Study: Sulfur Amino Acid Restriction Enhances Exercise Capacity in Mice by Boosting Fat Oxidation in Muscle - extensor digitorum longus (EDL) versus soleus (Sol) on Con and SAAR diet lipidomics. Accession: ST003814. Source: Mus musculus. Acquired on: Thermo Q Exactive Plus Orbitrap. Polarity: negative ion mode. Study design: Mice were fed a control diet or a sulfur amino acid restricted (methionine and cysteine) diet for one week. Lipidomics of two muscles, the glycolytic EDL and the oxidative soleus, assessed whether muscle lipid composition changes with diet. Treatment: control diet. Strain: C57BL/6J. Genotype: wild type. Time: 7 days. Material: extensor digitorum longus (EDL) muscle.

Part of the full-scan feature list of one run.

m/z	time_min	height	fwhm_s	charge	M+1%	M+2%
760.307	13.09	9.5e4	10	-	-	-
777.632	13.12	6.8e5	10	1	57	17
861.760	13.12	3.2e5	14	-	-	-
751.577	13.12	2.7e5	61	1	50	-
918.587	13.12	2.3e5	8	1	52	-
605.550	13.12	2.2e5	28	1	36	-
424.062	13.12	1.8e5	8	-	-	-
437.400	13.12	1.7e5	32	-	-	-
723.046	13.12	1.5e5	7	-	-	-
724.295	13.12	1.4e5	7	-	-	-
609.437	13.12	1.3e5	7	-	-	-
487.262	13.12	1.3e5	8	-	-	-
282.280	13.12	1.2e5	14	-	-	-
621.582	13.12	1.1e5	14	-	-	-
767.650	13.12	1.1e5	11	-	-	-
758.962	13.12	1.0e5	10	-	-	-
831.646	13.12	9.7e4	7	-	-	-
593.515	13.12	9.0e4	10	-	-	-
347.153	13.12	8.2e4	14	-	-	-
687.541	13.14	5.8e5	12	1	42	-
839.520	13.14	4.8e5	12	1	68	36
920.560	13.14	3.8e5	22	1	59	-
732.294	13.14	2.6e5	10	-	-	-
794.534	13.14	2.0e5	11	1	57	-
551.540	13.14	1.9e5	15	-	-	-
908.519	13.14	1.7e5	7	-	-	-
663.593	13.14	1.6e5	24	-	-	-
653.572	13.14	1.1e5	8	-	-	-
781.587	13.14	8.4e4	11	-	-	-
655.421	13.16	5.5e5	8	1	48	-
686.478	13.16	3.1e5	19	1	56	-
519.478	13.16	3.0e5	11	1	43	-
787.656	13.16	3.0e5	49	1	53	-
588.477	13.16	2.7e5	8	1	47	-
818.608	13.16	1.8e5	14	1	62	-
284.260	13.16	1.8e5	10	-	-	-
866.495	13.16	1.7e5	11	-	-	-
740.520	13.16	1.6e5	6	-	-	-
580.395	13.16	1.5e5	11	-	-	-
600.330	13.16	1.3e5	6	-	-	-
767.687	13.16	1.0e5	38	-	-	-
787.620	13.19	5.5e5	11	1	56	-
924.572	13.19	4.6e5	7	1	72	-
939.848	13.19	4.1e5	15	1	61	-
639.443	13.19	3.8e5	10	1	43	-
742.994	13.19	3.8e5	15	-	-	-
841.601	13.19	2.4e5	8	-	-	-
808.550	13.19	2.0e5	10	-	-	-
991.937	13.19	1.9e5	11	1	77	-
720.211	13.19	1.7e5	12	-	-	-
745.963	13.19	1.6e5	14	1	52	-
813.635	13.19	1.4e5	14	-	-	-
718.982	13.19	1.4e5	14	-	-	-
451.415	13.19	1.4e5	14	-	-	-
540.276	13.19	1.2e5	7	-	-	-
488.257	13.19	1.2e5	7	-	-	-
617.552	13.19	1.1e5	8	-	-	-
683.605	13.21	7.9e5	11	-	-	-
623.598	13.21	6.9e5	8	1	55	-
750.305	13.21	4.3e5	10	1	41	-
773.640	13.21	4.2e5	14	-	-	-
807.630	13.21	3.1e5	12	1	49	-
801.638	13.21	3.0e5	14	-	-	-
981.767	13.21	2.9e5	15	1	64	-
771.625	13.21	2.9e5	12	1	71	-
654.302	13.21	2.7e5	8	-	-	-
745.284	13.21	2.6e5	10	-	-	-
742.964	13.21	2.4e5	11	1	55	-
710.478	13.21	2.2e5	10	-	-	-
977.796	13.21	2.2e5	11	1	52	-
747.260	13.21	2.2e5	11	1	47	-
777.588	13.21	1.4e5	11	-	-	-
645.581	13.21	1.3e5	6	-	-	-
805.646	13.21	1.2e5	14	-	-	-
967.879	13.23	5.3e5	12	1	64	20
857.557	13.23	4.1e5	10	1	56	-
797.538	13.23	2.8e5	15	1	54	-
765.220	13.23	2.0e5	11	-	-	-
816.653	13.23	1.4e5	24	1	80	-
567.535	13.23	1.3e5	8	-	-	-
595.567	13.23	1.2e5	7	-	-	-
740.499	13.26	8.4e5	8	1	37	36
690.507	13.26	4.9e5	10	1	41	-
750.531	13.26	3.8e5	15	1	40	-
949.765	13.26	3.8e5	14	1	71	24
800.544	13.26	3.5e5	14	1	51	-
763.883	13.26	2.1e5	8	-	-	-
772.490	13.26	1.9e5	8	1	62	-
849.637	13.26	1.4e5	10	-	-	-
407.283	13.26	1.2e5	8	-	-	-
993.790	13.26	1.1e5	10	-	-	-
315.145	13.26	1.0e5	11	-	-	-
479.374	13.28	4.2e5	10	1	32	-
549.416	13.28	3.2e5	10	1	49	-
367.321	13.28	2.9e5	8	-	-	-
579.393	13.28	2.3e5	60	-	-	-
899.566	13.28	1.5e5	8	1	82	-
849.678	13.28	1.0e5	11	-	-	-
211.134	13.28	9.6e4	33	-	-	-
822.503	13.28	9.3e4	7	-	-	-
548.016	13.28	8.3e4	11	-	-	-
896.562	13.30	6.6e5	11	1	48	-
519.347	13.30	4.3e5	12	1	39	-
824.545	13.30	4.2e5	14	1	45	-
493.263	13.30	4.0e5	11	1	36	-
790.516	13.30	3.9e5	14	1	48	39
817.533	13.30	1.8e5	10	-	-	-
865.669	13.30	1.6e5	8	-	-	-
928.551	13.30	1.1e5	7	-	-	-
663.968	13.30	9.0e4	14	-	-	-
241.181	13.30	8.7e4	18	-	-	-
801.671	13.30	8.7e4	12	-	-	-
611.412	13.32	2.3e5	13	-	-	-
579.336	13.32	1.5e5	8	-	-	-
740.526	13.32	1.4e5	8	-	-	-
841.533	13.32	1.4e5	8	1	41	-
744.000	13.32	1.2e5	18	-	-	-
815.307	13.32	1.2e5	10	-	-	-
649.578	13.32	8.3e4	8	-	-	-
842.496	13.35	6.6e5	10	1	49	-
619.567	13.35	6.2e5	15	1	41	-
932.562	13.35	2.8e5	10	1	41	-
643.556	13.35	2.6e5	14	1	46	29
670.573	13.35	2.0e5	11	-	-	-
693.552	13.35	1.7e5	32	1	47	-
761.167	13.35	1.4e5	10	-	-	-
818.571	13.35	1.4e5	12	-	-	-
609.438	13.35	1.2e5	10	-	-	-
531.405	13.35	1.1e5	12	-	-	-
693.603	13.35	1.1e5	42	-	-	-
857.592	13.35	1.0e5	7	-	-	-
831.557	13.35	9.5e4	10	-	-	-
667.600	13.37	6.0e5	11	1	48	15
968.579	13.37	3.8e5	15	1	67	-
547.509	13.37	2.6e5	11	1	44	-
696.634	13.37	2.2e5	43	1	33	-
325.166	13.37	9.8e4	14	-	-	-
309.280	13.37	9.7e4	28	-	-	-
749.533	13.39	4.2e5	10	-	-	-
762.633	13.39	4.2e5	14	-	-	-
891.549	13.39	2.2e5	10	1	79	-
733.565	13.39	1.6e5	26	-	-	-
416.021	13.39	1.3e5	28	-	-	-
611.453	13.39	1.2e5	10	-	-	-
207.139	13.39	1.2e5	99	-	-	-
612.415	13.39	1.1e5	11	-	-	-
829.560	13.39	1.1e5	8	-	-	-
612.521	13.39	1.1e5	7	-	-	-
635.562	13.39	8.0e4	6	-	-	-
223.028	13.42	5.1e5	13	-	-	-
865.535	13.42	4.7e5	6	1	71	-
521.494	13.42	2.2e5	14	-	-	-
239.060	13.42	1.8e5	10	-	-	-
565.556	13.42	1.8e5	10	1	40	-
313.079	13.42	1.4e5	7	-	-	-
678.614	13.42	1.3e5	17	-	-	-
243.124	13.42	9.0e4	50	-	-	-
871.676	13.42	8.4e4	10	-	-	-
775.618	13.44	3.2e5	43	1	54	-
721.643	13.44	2.2e5	24	-	-	-
815.647	13.44	1.6e5	11	-	-	-
585.503	13.44	1.5e5	8	-	-	-
751.646	13.44	8.8e4	10	-	-	-
874.563	13.46	5.2e5	17	1	60	-
922.577	13.46	3.4e5	14	1	55	-
535.437	13.46	2.2e5	10	-	-	-
816.530	13.46	2.1e5	7	-	-	-
615.442	13.46	2.0e5	11	-	-	-
489.395	13.46	1.3e5	8	-	-	-
831.646	13.46	1.2e5	31	-	-	-
758.967	13.46	8.1e4	26	-	-	-
813.596	13.49	5.8e5	28	-	-	-
522.358	13.49	4.2e5	8	1	42	-
955.845	13.49	1.4e5	18	-	-	-
766.612	13.49	1.3e5	19	-	-	-
740.589	13.49	1.2e5	8	-	-	-
750.305	13.49	1.1e5	6	-	-	-
651.594	13.49	9.7e4	11	-	-	-
250.145	13.49	8.8e4	88	-	-	-
692.959	13.49	8.0e4	19	-	-	-
789.865	13.51	4.3e5	14	1	47	-
449.254	13.51	2.2e5	11	-	-	-
414.374	13.51	2.0e5	7	-	-	-
578.136	13.51	2.0e5	8	-	-	-
698.308	13.51	1.9e5	8	-	-	-
395.243	13.51	1.5e5	13	-	-	-
659.550	13.51	1.4e5	57	-	-	-
817.631	13.51	1.3e5	14	-	-	-
580.133	13.51	1.3e5	6	-	-	-
601.426	13.51	1.3e5	11	-	-	-
722.647	13.51	1.2e5	24	-	-	-
277.144	13.51	8.6e4	14	-	-	-
775.550	13.53	6.2e5	10	-	-	-
655.421	13.53	6.2e5	21	1	44	-
220.147	13.53	5.6e5	15	-	-	-
662.476	13.53	3.5e5	11	1	50	-
593.551	13.53	3.0e5	11	1	36	-
677.610	13.53	2.3e5	24	-	-	-
802.534	13.53	2.0e5	6	-	-	-
954.565	13.53	2.0e5	13	1	44	-
438.078	13.53	1.7e5	7	-	-	-
737.675	13.53	1.3e5	13	1	63	-
283.191	13.53	1.1e5	35	-	-	-
229.108	13.53	9.3e4	25	-	-	-
986.777	13.53	8.2e4	10	-	-	-
716.522	13.56	8.4e5	13	1	61	8
791.276	13.56	5.4e5	15	1	45	-
662.328	13.56	2.0e5	11	-	-	-
786.302	13.56	1.9e5	7	-	-	-
769.646	13.56	1.5e5	15	-	-	-
564.344	13.56	1.5e5	6	-	-	-
758.579	13.56	1.5e5	7	-	-	-
633.582	13.56	1.2e5	22	-	-	-
822.530	13.56	1.1e5	6	-	-	-
788.628	13.56	8.5e4	7	-	-	-
257.103	13.56	8.3e4	21	-	-	-
690.961	13.56	8.3e4	14	-	-	-
536.512	13.56	8.2e4	14	-	-	-
810.543	13.58	6.7e5	13	1	61	-
793.534	13.58	5.2e5	14	1	75	17
916.511	13.58	1.7e5	8	1	54	-
453.395	13.58	1.3e5	29	-	-	-
804.618	13.58	1.2e5	24	-	-	-
680.317	13.58	1.2e5	8	-	-	-
794.629	13.58	1.1e5	25	-	-	-
924.577	13.58	9.5e4	14	-	-	-
676.280	13.60	4.1e5	10	1	29	-
627.442	13.60	3.5e5	14	1	57	-
312.291	13.60	2.9e5	11	-	-	-
640.304	13.60	2.2e5	10	-	-	-
857.596	13.60	1.5e5	10	-	-	-
958.578	13.60	1.3e5	10	-	-	-
892.519	13.60	1.2e5	14	-	-	-
686.309	13.63	7.7e5	10	1	33	36
703.299	13.63	5.2e5	8	1	30	-
718.482	13.63	4.7e5	13	1	51	-
768.496	13.63	3.2e5	14	-	-	-
649.614	13.63	2.7e5	14	1	47	-
516.287	13.63	1.9e5	7	-	-	-
661.506	13.63	1.5e5	10	-	-	-
896.544	13.63	1.0e5	6	-	-	-
474.285	13.63	9.9e4	13	-	-	-
298.156	13.63	9.5e4	18	-	-	-
930.584	13.63	8.3e4	8	-	-	-
709.431	13.65	5.9e5	15	1	45	16
765.609	13.65	5.1e5	22	-	-	-
840.620	13.65	4.6e5	7	1	32	-
832.548	13.65	4.2e5	13	1	57	-
733.602	13.65	2.8e5	10	1	35	-
284.259	13.65	2.8e5	11	-	-	-
805.609	13.65	1.6e5	7	-	-	-
886.504	13.65	1.5e5	6	-	-	-
844.470	13.65	1.4e5	6	-	-	-
753.577	13.65	1.1e5	11	-	-	-
862.593	13.65	1.1e5	8	-	-	-
288.995	13.65	9.1e4	7	-	-	-
666.239	13.67	7.1e5	11	1	26	35
563.541	13.67	5.3e5	11	1	44	-
757.646	13.67	5.0e5	15	1	74	-
407.389	13.67	4.5e5	11	1	31	-
439.379	13.67	2.7e5	8	-	-	-
734.311	13.67	2.7e5	10	-	-	-
849.503	13.67	2.2e5	6	1	47	-
426.338	13.67	1.7e5	6	-	-	-
950.515	13.67	1.6e5	6	-	-	-
467.302	13.67	1.4e5	65	-	-	-
813.515	13.67	1.3e5	11	-	-	-
670.482	13.67	1.1e5	14	-	-	-
914.540	13.67	1.1e5	8	-	-	-
761.587	13.67	1.0e5	11	-	-	-
821.608	13.67	1.0e5	6	-	-	-
997.766	13.67	9.7e4	10	-	-	-
223.134	13.67	8.5e4	13	-	-	-
752.697	13.67	7.9e4	10	-	-	-
914.590	13.70	7.6e5	8	1	63	21
395.389	13.70	4.9e5	60	1	33	-
507.324	13.70	2.6e5	8	-	-	-
880.606	13.70	2.5e5	7	1	53	-
707.620	13.70	2.1e5	21	1	47	-
803.614	13.70	1.8e5	33	-	-	-
676.984	13.70	1.1e5	25	-	-	-
213.186	13.70	9.6e4	25	-	-	-
734.569	13.70	9.5e4	21	-	-	-
749.668	13.70	9.2e4	17	-	-	-
298.247	13.70	8.8e4	32	-	-	-
241.144	13.70	7.9e4	10	-	-	-
532.379	13.72	3.3e5	11	-	-	-
835.535	13.72	3.0e5	8	-	-	-
383.353	13.72	2.8e5	18	-	-	-
467.447	13.72	1.5e5	11	-	-	-
748.551	13.72	1.5e5	4	-	-	-
804.577	13.72	1.3e5	6	-	-	-
697.588	13.72	9.7e4	7	-	-	-
742.980	13.72	9.2e4	17	-	-	-
842.533	13.74	6.7e5	10	-	-	-
867.550	13.74	5.7e5	17	1	53	-
872.580	13.74	4.8e5	8	1	59	-
866.372	13.74	4.4e5	11	-	-	-
679.625	13.74	3.8e5	22	1	47	-
715.494	13.74	3.4e5	8	1	66	-
533.421	13.74	2.8e5	8	-	-	-
465.431	13.74	1.7e5	11	-	-	-
326.270	13.74	1.7e5	8	-	-	-
568.495	13.74	1.3e5	6	-	-	-
952.584	13.74	1.1e5	7	-	-	-
509.294	13.74	1.1e5	6	-	-	-
559.437	13.74	1.0e5	10	-	-	-
651.594	13.74	9.3e4	6	-	-	-
751.646	13.74	9.3e4	11	-	-	-
522.358	13.77	6.2e5	7	1	35	-
249.149	13.77	1.8e5	42	-	-	-
971.625	13.77	1.5e5	7	1	86	-
908.557	13.77	1.4e5	10	-	-	-
803.650	13.77	1.2e5	24	-	-	-
446.327	13.77	1.0e5	4	-	-	-
551.504	13.77	9.3e4	22	-	-	-
665.966	13.77	9.3e4	11	-	-	-
580.539	13.77	8.6e4	12	-	-	-
880.568	13.79	1.9e5	8	-	-	-
755.650	13.79	1.3e5	12	-	-	-
547.509	13.79	1.2e5	10	-	-	-
731.623	13.81	3.3e5	14	-	-	-
940.851	13.81	1.9e5	11	-	-	-
201.113	13.81	1.3e5	10	-	-	-
710.011	13.81	1.3e5	47	-	-	-
763.638	13.81	1.2e5	12	-	-	-
649.553	13.81	8.5e4	6	-	-	-
773.640	13.83	4.4e5	15	-	-	-
789.636	13.83	3.9e5	11	-	-	-
776.624	13.83	2.7e5	17	-	-	-
803.565	13.83	2.5e5	12	-	-	-
341.270	13.83	2.3e5	10	-	-	-
894.583	13.83	1.6e5	8	-	-	-
292.025	13.83	1.6e5	8	-	-	-
822.565	13.83	1.4e5	11	-	-	-
801.564	13.83	1.3e5	7	-	-	-
481.462	13.83	1.1e5	17	-	-	-
709.646	13.86	4.4e5	14	1	54	-
835.754	13.86	3.8e5	10	-	-	-
800.525	13.86	3.7e5	11	1	43	-
787.657	13.86	3.7e5	46	-	-	-
817.337	13.86	2.6e5	11	-	-	-
607.566	13.86	2.5e5	14	1	50	-
786.303	13.86	2.0e5	11	-	-	-
726.508	13.86	1.7e5	10	1	75	-
763.680	13.86	1.2e5	11	-	-	-
659.597	13.86	1.1e5	8	-	-	-
834.567	13.86	1.0e5	7	-	-	-
826.561	13.88	6.6e5	10	1	45	-
801.671	13.88	1.3e5	11	-	-	-
317.160	13.88	8.2e4	21	-	-	-
766.538	13.90	5.3e5	12	1	64	-
839.801	13.90	3.9e5	10	-	-	-
750.509	13.90	3.7e5	12	1	47	-
664.963	13.90	2.3e5	86	-	-	-
790.637	13.90	2.3e5	11	1	44	-
593.442	13.90	1.8e5	12	-	-	-
821.645	13.90	1.3e5	11	-	-	-
603.440	13.90	8.6e4	24	-	-	-
922.578	13.93	6.8e5	11	1	49	26
775.620	13.93	5.3e5	15	-	-	-
898.576	13.93	4.5e5	22	1	47	-
983.875	13.93	4.4e5	12	1	58	-
955.843	13.93	3.6e5	14	1	70	-
967.881	13.93	3.5e5	12	1	50	-
692.323	13.93	3.5e5	11	-	-	-
939.850	13.93	3.2e5	12	-	-	-
699.736	13.93	3.1e5	8	-	-	-
696.498	13.93	2.7e5	8	-	-	-
341.109	13.93	2.1e5	11	-	-	-
701.583	13.93	2.0e5	6	1	44	-
365.267	13.93	1.9e5	6	-	-	-
693.639	13.93	1.9e5	25	-	-	-
437.342	13.93	1.8e5	8	-	-	-
719.654	13.93	1.4e5	12	-	-	-
874.590	13.93	1.4e5	15	-	-	-
234.976	13.93	1.4e5	8	-	-	-
791.412	13.93	1.4e5	6	-	-	-
819.550	13.93	1.3e5	14	-	-	-
313.238	13.93	1.3e5	12	-	-	-
981.859	13.93	1.1e5	6	-	-	-
493.462	13.93	1.0e5	18	-	-	-
397.225	13.93	1.0e5	11	-	-	-
545.477	13.93	9.9e4	7	-	-	-
722.643	13.93	9.5e4	29	-	-	-
333.155	13.93	9.4e4	12	-	-	-
691.626	13.93	9.1e4	17	-	-	-
488.331	13.93	9.0e4	10	-	-	-
495.441	13.93	8.4e4	8	-	-	-
503.371	13.95	6.9e5	6	1	36	-
830.569	13.95	6.8e5	8	1	45	-
489.376	13.95	6.8e5	6	-	-	-
489.356	13.95	5.4e5	7	1	27	-
752.699	13.95	5.2e5	17	1	27	-
425.363	13.95	4.9e5	11	1	28	-
497.359	13.95	4.8e5	7	1	37	-
513.489	13.95	4.5e5	10	1	35	-
533.384	13.95	3.3e5	7	-	-	-
337.236	13.95	3.0e5	6	-	-	-
902.591	13.95	3.0e5	15	1	91	-
